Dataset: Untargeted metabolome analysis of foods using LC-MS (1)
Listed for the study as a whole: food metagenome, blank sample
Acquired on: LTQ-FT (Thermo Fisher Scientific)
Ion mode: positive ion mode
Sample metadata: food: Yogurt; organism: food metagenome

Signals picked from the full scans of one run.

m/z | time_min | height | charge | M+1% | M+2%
581.238 | 12.49 | 2.6e4 | - | - | -
821.160 | 12.49 | 2.5e4 | - | - | -
325.160 | 12.49 | 2.4e4 | - | - | -
262.051 | 12.49 | 2.4e4 | - | - | -
420.113 | 12.49 | 2.0e4 | - | - | -
460.336 | 12.49 | 1.6e4 | - | - | -
575.196 | 12.49 | 1.5e4 | - | - | -
716.108 | 12.52 | 5.1e4 | - | - | -
244.079 | 12.52 | 4.8e4 | - | - | -
662.185 | 12.52 | 3.3e4 | - | - | -
583.186 | 12.52 | 3.3e4 | 2 | 89 | -
643.698 | 12.52 | 2.9e4 | - | - | -
522.674 | 12.52 | 2.8e4 | - | - | -
530.659 | 12.52 | 2.6e4 | - | - | -
1120.604 | 12.52 | 2.3e4 | - | - | -
635.708 | 12.52 | 1.2e4 | - | - | -
591.171 | 12.56 | 2.5e4 | - | - | -
675.753 | 12.56 | 1.5e4 | - | - | -
424.138 | 12.56 | 1.3e4 | - | - | -
501.167 | 12.61 | 1.2e5 | - | - | -
339.114 | 12.61 | 3.6e4 | - | - | -
159.051 | 12.61 | 2.7e4 | - | - | -
651.689 | 12.61 | 2.1e4 | - | - | -
480.628 | 12.61 | 1.5e4 | - | - | -
588.161 | 12.61 | 1.3e4 | - | - | -
748.310 | 12.65 | 5.1e4 | - | - | -
679.803 | 12.70 | 2.4e4 | 2 | 81 | -
650.224 | 12.70 | 1.3e4 | - | - | -
508.744 | 12.75 | 3.3e4 | - | - | -
339.500 | 12.75 | 2.2e4 | - | - | -
712.696 | 12.75 | 1.5e4 | - | - | -
805.183 | 12.75 | 1.3e4 | - | - | -
807.182 | 12.75 | 1.3e4 | - | - | -
387.187 | 12.79 | 2.6e4 | - | - | -
704.715 | 12.79 | 1.4e4 | - | - | -
363.069 | 12.79 | 9.8e3 | - | - | -
762.324 | 12.84 | 2.0e5 | 1 | 37 | -
424.193 | 12.84 | 3.8e4 | - | - | -
533.153 | 12.84 | 2.1e4 | - | - | -
335.074 | 12.84 | 1.4e4 | - | - | -
